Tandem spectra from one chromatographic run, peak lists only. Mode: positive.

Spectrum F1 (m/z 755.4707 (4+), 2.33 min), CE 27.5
**large (over 10%)** 755.474 309.279 307.264 2180.207 666.989 1030.006
**small (up to 10%)** 996.444 397.556 423.811 588.774

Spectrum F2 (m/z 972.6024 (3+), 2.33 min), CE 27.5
**large (over 10%)** 307.264 2029.533 309.281 457.978 272.569

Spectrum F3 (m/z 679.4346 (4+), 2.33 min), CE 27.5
**large (over 10%)** 679.441 2331.300 1205.511 905.029 1651.135 443.355 391.527
**small (up to 10%)** 248.483 220.720 281.247

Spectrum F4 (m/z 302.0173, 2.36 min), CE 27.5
**large (over 10%)** 112.100 91.953 217.028 112.093 63.051 292.044 172.166 70.065 90.069 66.095

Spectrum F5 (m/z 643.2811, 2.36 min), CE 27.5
**large (over 10%)** 463.224 283.020 91.950 89.060 606.150 265.011 621.282

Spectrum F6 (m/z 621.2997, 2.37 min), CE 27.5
**large (over 10%)** 269.227 91.954 361.274 287.237 89.060 257.808 173.920 581.644 560.327 332.086 172.822 99.045

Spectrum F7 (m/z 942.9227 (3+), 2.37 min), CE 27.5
**large (over 10%)** 307.263 309.281 1921.027 1437.776 432.294 394.790 256.185 252.565

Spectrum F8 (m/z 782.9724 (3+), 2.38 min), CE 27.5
**large (over 10%)** 309.279 177.112 281.248 283.264 310.283 1990.570 307.265 839.165 637.772 779.184 555.541 386.045 198.969 171.182

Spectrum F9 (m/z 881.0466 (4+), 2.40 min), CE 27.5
**large (over 10%)** 309.280 2181.484 283.176 310.285 708.258 273.459

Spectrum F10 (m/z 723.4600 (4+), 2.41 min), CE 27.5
**large (over 10%)** 309.280 281.248 310.282 239.151 283.264 1790.527 2715.037 1255.803 283.173 783.970 307.265 1234.310 341.243 1166.478 284.265
**small (up to 10%)** 201.896

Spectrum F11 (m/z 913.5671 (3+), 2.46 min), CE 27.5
**large (over 10%)** 568.342 307.265 309.280 550.333 283.176 371.227 327.203 221.139 199.097 465.768 308.268
**small (up to 10%)** 331.176 287.152 362.551 294.694 265.050

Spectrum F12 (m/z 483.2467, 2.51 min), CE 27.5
**large (over 10%)** 184.074 146.982 185.078 337.273
**small (up to 10%)** 86.097 483.247 104.107 91.949 91.955 81.070 95.086 123.080

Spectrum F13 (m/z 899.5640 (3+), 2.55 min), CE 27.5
**large (over 10%)** 309.279 307.263 310.283 283.175 327.203
**small (up to 10%)** 371.231 308.267 239.150 1736.607 1303.551 195.123 503.307 243.123 916.540 375.205 419.229 577.826 731.426

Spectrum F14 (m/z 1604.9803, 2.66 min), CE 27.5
**large (over 10%)** 483.249 542.323 507.250 566.324
**small (up to 10%)** 1386.956 146.982 1581.979 352.429 290.248 191.345 159.547 149.422 113.374 123.516

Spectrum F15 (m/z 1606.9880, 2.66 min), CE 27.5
**large (over 10%)** 483.251 542.323 484.252 543.326 507.248 508.258 184.074 544.340 566.330 520.347 485.258 980.623 567.329
**small (up to 10%)** 399.240 823.363 391.300 408.168 146.982

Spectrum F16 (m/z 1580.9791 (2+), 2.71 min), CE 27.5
**large (over 10%)** 542.324 483.250 1061.661
**small (up to 10%)** 534.358 542.410 510.491 543.329 337.275 1715.400 483.148

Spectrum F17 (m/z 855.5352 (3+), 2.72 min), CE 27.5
**large (over 10%)** 309.280 177.113 310.283 307.263
**small (up to 10%)** 239.149 283.175 327.203 371.229 243.124 283.264 199.097 195.124 419.231 221.139 331.177 287.150 308.267 459.281

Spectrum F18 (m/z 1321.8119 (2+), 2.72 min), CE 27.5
**large (over 10%)** 483.250 542.324 543.326 484.253
**small (up to 10%)** 1061.654 534.359 1062.664 623.439 1826.364 998.324 1461.062 742.105 356.863 441.493 337.275 534.741 198.090 483.192

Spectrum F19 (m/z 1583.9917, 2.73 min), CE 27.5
**large (over 10%)** 483.250 484.254 542.324 543.326 184.074 544.335 485.258 520.343
**small (up to 10%)** 1324.521 1137.114 974.182 969.806 474.207 330.106 254.402 278.482 146.981 289.210

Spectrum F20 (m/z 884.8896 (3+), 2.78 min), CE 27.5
**large (over 10%)** 309.279 310.283
**small (up to 10%)** 283.176 371.229 327.203 239.150 307.264 283.263 195.123 243.123 287.150 331.176 221.139 415.258 463.256 199.097 375.205 507.286

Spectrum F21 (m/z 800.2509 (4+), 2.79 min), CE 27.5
**large (over 10%)** 309.280 310.283
**small (up to 10%)** 327.202 239.149 283.175 371.228 283.263 221.139 415.256 2199.128 331.176 287.149 219.123 2394.402 1925.738 419.226 375.203 2708.336

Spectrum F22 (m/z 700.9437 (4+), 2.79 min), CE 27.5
**large (over 10%)** 309.280 283.264 947.576 310.283 1389.472 386.403
**small (up to 10%)** 283.176 248.183 273.183 272.709

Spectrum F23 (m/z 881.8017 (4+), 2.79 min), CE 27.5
**large (over 10%)** 309.280 310.283 327.202 371.230 283.176
**small (up to 10%)** 283.263 508.626 689.499 1729.082 586.722 390.246 287.149 291.643 309.193

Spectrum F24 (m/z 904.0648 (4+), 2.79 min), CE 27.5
**large (over 10%)** 309.279 310.283 371.228
**small (up to 10%)** 327.203 283.176 415.256 459.283 1453.438 520.344 375.201 503.306 287.149 464.289 628.648 410.954 311.286 249.083 328.195

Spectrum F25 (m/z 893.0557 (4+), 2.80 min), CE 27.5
**large (over 10%)** 309.279 310.284 327.202
**small (up to 10%)** 283.176 371.228 307.264 459.283 283.264 415.256 503.309 1737.342 463.256 331.174 1430.492 547.338 369.143 265.253 348.558

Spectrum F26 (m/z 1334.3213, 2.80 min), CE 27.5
**large (over 10%)** 104.107 111.035 397.284 483.249 926.247 252.063

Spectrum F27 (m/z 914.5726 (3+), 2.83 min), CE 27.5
**large (over 10%)** 309.280 310.283
**small (up to 10%)** 283.175 327.202 239.149 371.229 221.140 307.264 415.255 375.203 419.228 287.150 195.123 463.255 311.287 199.097 243.123 283.264

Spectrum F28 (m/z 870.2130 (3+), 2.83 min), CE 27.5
**large (over 10%)** 309.280 310.282
**small (up to 10%)** 283.176 307.264 327.202 239.149 415.256 371.228 221.138 195.123 287.150 283.263 419.228 331.176 375.204 199.097 243.123 463.254

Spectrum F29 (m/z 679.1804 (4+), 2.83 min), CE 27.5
**large (over 10%)** 309.279 283.266 310.282 2672.710 1008.075 1360.593 412.622 614.280 643.965 520.883 395.765 327.203 478.866 543.063

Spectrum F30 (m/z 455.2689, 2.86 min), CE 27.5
**large (over 10%)** 399.211 235.091 236.098 203.119 120.081 85.053 152.053 146.060 189.103
**small (up to 10%)** 237.107 343.151 90.038 163.112 186.092 119.074 175.088 91.949 176.095

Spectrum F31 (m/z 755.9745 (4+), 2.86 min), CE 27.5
**large (over 10%)** 309.280 310.283 283.176
**small (up to 10%)** 327.203 283.265 221.139 331.179 371.228 243.125 239.150 415.257 287.151 375.202 419.231 265.254 307.264 547.335 459.282

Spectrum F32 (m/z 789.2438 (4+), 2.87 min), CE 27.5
**large (over 10%)** 309.280 310.283
**small (up to 10%)** 283.265 283.176 221.139 371.229 415.256 327.203 239.149 503.307 375.203 459.284 287.150 419.233 331.177 2548.047 2138.850 547.334

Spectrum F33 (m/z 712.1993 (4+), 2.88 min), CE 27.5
**large (over 10%)** 309.280 307.265 310.283 283.265
**small (up to 10%)** 283.175 239.150 1598.648 327.202 750.752 703.577 199.098 221.140 693.877 960.675 415.254 537.727 479.194 195.123

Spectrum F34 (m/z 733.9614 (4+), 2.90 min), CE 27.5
**large (over 10%)** 309.280 310.285
**small (up to 10%)** 283.264 283.176 327.203 239.150 419.228 221.139 307.264 375.202 507.283 1914.981 243.122 1230.206 415.257 551.315 371.228 452.780

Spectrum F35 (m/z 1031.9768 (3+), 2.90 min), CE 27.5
**large (over 10%)** 309.279 536.301 310.284 477.228 535.304
**small (up to 10%)** 475.227 476.227 1994.096 1151.392 1112.978 2453.162 939.657 283.177 534.299 544.868 459.252 304.028 248.736

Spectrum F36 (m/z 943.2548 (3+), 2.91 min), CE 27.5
**large (over 10%)** 309.280 310.283
**small (up to 10%)** 283.176 371.232 327.203 239.149 221.139 375.203 415.256 419.230 463.257 331.176 353.307 243.122 507.282 551.309 287.151 219.123

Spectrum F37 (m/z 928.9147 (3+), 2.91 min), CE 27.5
**large (over 10%)** 309.280 310.283
**small (up to 10%)** 327.203 283.175 371.228 239.150 221.139 419.228 415.255 375.203 463.256 331.176 507.284 243.123 199.097 283.264 353.307 195.123

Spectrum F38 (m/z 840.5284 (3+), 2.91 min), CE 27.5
**large (over 10%)** 309.280 177.113 310.283
**small (up to 10%)** 184.074 283.176 239.149 283.264 327.203 175.097 195.123 287.150 221.139 496.341 371.231 331.176 199.097 419.229 375.203

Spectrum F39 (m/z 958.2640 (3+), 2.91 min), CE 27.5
**large (over 10%)** 309.280 310.284 307.264
**small (up to 10%)** 327.203 283.176 507.284 371.229 239.149 415.255 331.178 221.139 287.150 463.256 375.203 243.125 419.231 308.267 219.123

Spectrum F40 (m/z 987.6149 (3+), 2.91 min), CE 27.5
**large (over 10%)** 309.280 310.282
**small (up to 10%)** 327.202 371.228 283.177 419.229 287.149 243.123 415.257 221.139 375.204 2230.844 1657.105 331.175 861.378 239.150 269.138 507.779

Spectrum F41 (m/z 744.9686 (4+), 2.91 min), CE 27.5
**large (over 10%)** 309.280 310.282
**small (up to 10%)** 239.150 283.177 283.264 327.199 371.230 463.259 415.259 459.282 331.177 221.140 1669.340 899.077 673.057 265.254 443.277 419.224

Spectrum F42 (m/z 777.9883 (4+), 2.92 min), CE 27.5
**large (over 10%)** 309.280 310.283
**small (up to 10%)** 283.176 239.150 283.266 371.231 415.258 221.140 327.203 287.151 375.204 311.288 419.232 503.310 463.255 243.124 507.285 265.254

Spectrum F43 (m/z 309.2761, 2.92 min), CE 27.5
**large (over 10%)** 91.950 309.279 91.956 63.915

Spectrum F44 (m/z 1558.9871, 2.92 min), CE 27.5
**large (over 10%)** 518.323 459.251 509.265 146.982 568.341 313.275 1152.522
**small (up to 10%)** 287.576 414.717 424.889 283.965 205.140 135.546 191.337 131.418

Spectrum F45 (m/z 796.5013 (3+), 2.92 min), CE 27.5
**large (over 10%)** 309.280 177.113 310.283
**small (up to 10%)** 283.175 239.150 195.123 327.202 283.264 371.229 415.255 175.097 221.139 243.122 199.097 287.152 419.230 331.176 181.086

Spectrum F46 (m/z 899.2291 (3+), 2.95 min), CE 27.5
**large (over 10%)** 309.280 310.283
**small (up to 10%)** 283.176 327.202 239.150 371.229 287.150 331.176 221.139 415.253 419.228 375.202 243.123 195.123 199.097 463.252 283.264 459.282

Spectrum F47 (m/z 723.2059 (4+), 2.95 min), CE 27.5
**large (over 10%)** 309.280 310.283 283.263
**small (up to 10%)** 283.176 243.124 415.255 327.203 221.139 371.229 287.149 239.149 419.230 2543.151 331.177 375.203 1403.990 507.297 553.025

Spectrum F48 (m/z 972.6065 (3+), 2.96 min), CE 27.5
**large (over 10%)** 309.280 310.283
**small (up to 10%)** 283.176 327.203 371.230 221.139 239.149 463.258 415.255 243.123 287.150 551.314 331.177 595.332 419.230 201.111 311.285 1093.472

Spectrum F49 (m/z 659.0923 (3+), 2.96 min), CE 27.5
**large (over 10%)** 307.265 309.280 177.112 393.028 310.283 283.176 345.007 397.337 285.161 175.096 199.895 205.789 155.071 243.626 166.630

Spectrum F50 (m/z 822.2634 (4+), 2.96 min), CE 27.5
**large (over 10%)** 309.280 310.284 283.175
**small (up to 10%)** 371.229 327.203 239.151 309.314 2761.089 1094.010 2143.326 415.259 463.256 1194.370 1347.324 975.775 311.287 283.265 269.141

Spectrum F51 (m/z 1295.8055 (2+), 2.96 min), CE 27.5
**large (over 10%)** 518.322 309.281 459.253 2397.302 1691.120 184.074 814.674 559.924 597.804 373.255 376.548 378.872 280.555

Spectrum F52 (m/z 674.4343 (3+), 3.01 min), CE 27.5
**large (over 10%)** 309.280 177.112 307.265 184.074 1451.927 283.263
**small (up to 10%)** 155.070 308.268 225.037 302.329 222.113 179.993 148.618

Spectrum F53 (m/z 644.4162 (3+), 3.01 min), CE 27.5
**large (over 10%)** 133.086 307.264 309.280 177.112 308.269 639.044 256.247 535.814 332.136 275.693 274.684 201.325

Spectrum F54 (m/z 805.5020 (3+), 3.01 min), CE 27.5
**large (over 10%)** 309.280 177.113 310.283 283.176
**small (up to 10%)** 239.149 327.204 331.177 195.123 175.097 243.124 283.264 199.097 415.255 463.254 221.139 371.230 287.149 265.252

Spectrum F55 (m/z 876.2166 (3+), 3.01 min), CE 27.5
**large (over 10%)** 283.264 309.280 284.267 310.283
**small (up to 10%)** 327.202 1412.166 283.176 239.148 419.229 379.935 861.673 195.124 184.073 452.795 358.140 254.362 283.289 255.340

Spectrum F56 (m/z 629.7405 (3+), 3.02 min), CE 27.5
**large (over 10%)** 133.086 307.265 1468.986 846.538 345.268 280.350 180.515 277.725 170.491 181.682 146.753 228.537 166.414 151.484

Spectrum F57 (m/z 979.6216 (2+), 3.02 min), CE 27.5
**large (over 10%)** 309.280 307.265 177.112 283.264 310.283 1675.495 155.070 382.235 302.140 330.052 270.869 208.925 181.174

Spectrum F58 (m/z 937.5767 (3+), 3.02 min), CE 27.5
**large (over 10%)** 309.279 310.285
**small (up to 10%)** 2666.570 1402.726 844.577 239.149 906.268 283.175 687.056 327.200 283.268 416.657 291.928 419.231 397.120 243.125 314.649 250.221

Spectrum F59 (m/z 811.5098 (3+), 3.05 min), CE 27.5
**large (over 10%)** 309.280 177.113 310.283
**small (up to 10%)** 239.150 283.264 283.175 327.200 175.097 195.123 419.229 371.228 199.097 243.123 331.177 375.203 287.150 221.139 503.309

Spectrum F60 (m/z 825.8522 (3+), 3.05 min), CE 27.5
**large (over 10%)** 309.280 307.264 177.113 310.284
**small (up to 10%)** 239.149 283.176 327.202 331.175 375.204 287.150 308.268 243.124 175.098 199.097 371.230 463.257 419.229 221.139

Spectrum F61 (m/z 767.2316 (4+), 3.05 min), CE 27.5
**large (over 10%)** 309.280 310.284
**small (up to 10%)** 283.176 327.203 239.149 283.265 371.230 415.254 221.139 287.148 375.204 419.229 463.256 2314.917 219.123 243.124 503.309 459.282

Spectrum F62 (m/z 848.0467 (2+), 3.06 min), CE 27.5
**large (over 10%)** 133.086 307.264 309.279 177.112 283.264 308.268
**small (up to 10%)** 221.138 175.097 137.060 239.150 284.268 283.175 131.070 419.227 307.297 155.071 289.254 310.285

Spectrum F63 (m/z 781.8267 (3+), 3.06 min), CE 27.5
**large (over 10%)** 309.280 307.264 177.113 310.284
**small (up to 10%)** 283.177 327.203 283.265 239.150 195.123 243.125 287.149 221.139 175.097 2109.934 308.267 375.201 371.230 459.284

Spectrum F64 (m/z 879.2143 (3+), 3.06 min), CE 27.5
**large (over 10%)** 309.280 310.283
**small (up to 10%)** 283.177 239.150 327.203 371.228 287.148 195.123 375.204 463.256 199.097 243.124 283.265 1590.846 419.229 1997.333 221.139 331.178

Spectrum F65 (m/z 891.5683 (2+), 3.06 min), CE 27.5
**large (over 10%)** 133.086 307.264 283.264 177.113 309.279 284.267 239.150 131.070
**small (up to 10%)** 463.258 155.071 283.177 887.176 419.231 351.292 195.122 375.202 175.098 1546.402

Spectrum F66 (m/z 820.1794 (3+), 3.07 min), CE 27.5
**large (over 10%)** 309.280 177.113
**small (up to 10%)** 310.283 283.176 239.150 327.203 331.177 419.231 287.150 375.202 371.229 199.097 986.811 221.139 265.252 175.097 713.533 753.809

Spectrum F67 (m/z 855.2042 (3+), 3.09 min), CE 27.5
**large (over 10%)** 309.280 177.113 310.283
**small (up to 10%)** 283.176 327.202 239.150 371.229 221.139 287.150 375.202 415.256 463.255 195.123 199.097 419.226 331.174 243.124 459.282

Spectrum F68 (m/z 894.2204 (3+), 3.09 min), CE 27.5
**large (over 10%)** 309.280 310.282
**small (up to 10%)** 283.177 327.202 371.230 221.139 239.150 195.123 2052.802 415.253 1532.812 1584.365 287.150 311.284 1155.900 434.997 491.642 269.137

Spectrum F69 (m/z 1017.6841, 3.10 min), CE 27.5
**large (over 10%)** 184.074 104.107 496.341
**small (up to 10%)** 522.357 478.331 86.097 91.953 504.348

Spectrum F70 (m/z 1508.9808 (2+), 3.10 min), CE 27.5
**large (over 10%)** 518.324 459.250 1013.659
**small (up to 10%)** 510.358 313.274 519.326

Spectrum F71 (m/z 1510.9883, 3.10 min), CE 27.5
**large (over 10%)** 104.107 459.249 518.323 519.327 460.253 520.329 105.111
**small (up to 10%)** 461.257 146.982 510.359 184.074 313.274 1014.657 511.358 521.333 314.278 198.090

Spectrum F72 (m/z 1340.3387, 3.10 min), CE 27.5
**large (over 10%)** 309.280 133.087 104.107 177.113 897.716 916.490 217.042 173.026 270.194
**small (up to 10%)** 95.049

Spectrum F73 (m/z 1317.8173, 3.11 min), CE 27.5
**large (over 10%)** 309.280 133.087 91.954 104.107 91.948 95.049 510.024 159.073

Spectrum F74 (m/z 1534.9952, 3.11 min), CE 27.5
**large (over 10%)** 459.251 518.325 544.338 485.267 146.982
**small (up to 10%)** 838.143 182.272 430.269 645.926 226.346 339.290 309.993 184.075 253.821 207.715 198.653 266.920

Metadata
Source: Mus musculus
MS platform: Thermo Q Exactive Orbitrap
Material: blood plasma
Medium: control diet
Treatment: vehicle
Run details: chromatography: Reversed phase; Thermo Acclaim C30 (150 x 2.1mm,3um); sample source: Plasma; diet: ctrl
Study: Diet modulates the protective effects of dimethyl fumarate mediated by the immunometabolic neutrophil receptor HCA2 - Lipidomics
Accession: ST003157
